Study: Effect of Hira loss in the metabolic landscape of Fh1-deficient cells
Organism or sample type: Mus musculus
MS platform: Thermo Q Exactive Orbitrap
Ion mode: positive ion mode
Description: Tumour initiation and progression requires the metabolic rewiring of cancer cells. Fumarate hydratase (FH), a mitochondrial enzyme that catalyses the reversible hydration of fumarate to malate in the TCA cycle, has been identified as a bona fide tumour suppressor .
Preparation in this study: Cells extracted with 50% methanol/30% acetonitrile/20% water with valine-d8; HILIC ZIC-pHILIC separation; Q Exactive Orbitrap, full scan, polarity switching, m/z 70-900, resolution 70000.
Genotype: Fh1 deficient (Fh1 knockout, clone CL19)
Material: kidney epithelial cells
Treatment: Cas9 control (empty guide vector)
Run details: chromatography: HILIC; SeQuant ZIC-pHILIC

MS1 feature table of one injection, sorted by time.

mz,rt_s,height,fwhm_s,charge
506.205,520,4.6e5,28,-
344.034,520,4.5e5,16,-
246.133,520,3.9e5,14,-
205.143,520,3.3e5,21,-
468.171,520,2.8e5,15,-
215.094,522,2.2e6,53,1
88.076,522,1.4e6,7,-
276.191,522,7.8e5,9,-
308.114,522,6.7e5,9,-
339.621,522,6.2e5,9,-
438.178,522,4.7e5,17,-
336.146,522,4.2e5,13,-
252.048,522,3.7e5,9,-
299.161,522,3.2e5,18,-
410.183,522,3.1e5,14,-
388.253,522,2.9e5,16,-
120.062,523,9.9e5,8,-
166.086,523,3.1e5,9,-
579.276,523,2.5e5,27,-
133.061,523,2.5e5,10,-
296.065,524,6.9e5,14,-
380.173,524,6.6e5,28,-
394.188,524,4.6e5,37,-
702.266,524,4.3e5,12,-
126.102,524,3.4e5,9,-
550.707,524,3.4e5,9,-
537.165,524,3.2e5,6,-
113.090,525,4.4e5,24,-
212.069,525,4.2e5,15,-
236.081,525,3.4e5,24,-
212.115,526,5.7e5,18,-
231.123,526,5.3e5,10,-
130.123,526,4.8e5,15,-
439.210,526,4.3e5,12,-
195.122,526,4.0e5,18,-
383.203,526,3.7e5,15,-
407.205,526,2.9e5,9,-
116.070,527,4.7e5,14,-
111.117,527,4.5e5,9,-
178.122,527,4.3e5,13,-
128.070,527,4.2e5,12,-
144.065,527,3.9e5,10,-
100.112,527,3.8e5,13,-
129.138,527,3.6e5,7,-
185.092,527,3.3e5,7,-
175.108,527,3.0e5,9,-
132.065,528,2.0e6,5,-
297.159,528,4.4e5,14,-
141.066,528,3.4e5,13,-
147.168,528,3.1e5,15,-
468.140,528,2.9e5,10,-
183.078,528,2.8e5,8,-
344.227,528,2.8e5,18,-
236.149,530,4.4e5,14,-
685.202,530,3.0e5,5,-
129.102,530,2.9e5,9,-
570.178,531,6.3e5,6,-
316.162,531,4.9e5,14,-
308.091,531,3.3e5,8,-
188.958,531,3.2e5,13,-
336.180,531,2.9e5,10,-
149.117,531,2.7e5,17,-
86.095,531,2.5e5,10,-
162.076,532,5.9e5,20,-
136.021,532,5.3e5,13,-
484.106,532,4.0e5,3,-
402.143,533,7.4e5,17,-
89.071,533,3.6e5,14,-
96.064,533,3.4e5,12,-
100.076,533,3.0e5,6,-
221.138,533,2.6e5,17,-
286.200,534,4.1e5,9,-
265.166,534,3.0e5,6,-
124.999,535,1.0e6,18,-
260.171,535,5.2e5,13,-
111.117,535,4.8e5,12,-
384.220,535,3.7e5,9,-
312.158,535,3.2e5,15,-
247.140,537,1.9e6,10,-
86.060,537,1.5e6,18,-
127.021,537,9.4e5,13,-
349.117,537,7.2e5,10,-
148.004,537,7.2e5,12,-
108.011,537,6.3e5,10,-
501.065,537,4.3e5,10,-
276.196,537,4.3e5,18,-
114.055,537,3.9e5,8,-
337.109,537,3.2e5,7,-
104.107,538,1.8e6,10,-
225.134,538,5.7e5,7,-
310.113,538,4.4e5,8,-
196.064,538,4.2e5,6,-
212.075,538,4.1e5,8,-
102.091,538,4.1e5,9,-
245.079,538,4.0e5,9,-
169.044,538,3.9e5,6,-
143.048,539,1.8e6,10,-
376.050,539,1.1e6,7,-
71.072,539,5.3e5,24,-
245.149,539,2.2e5,8,-
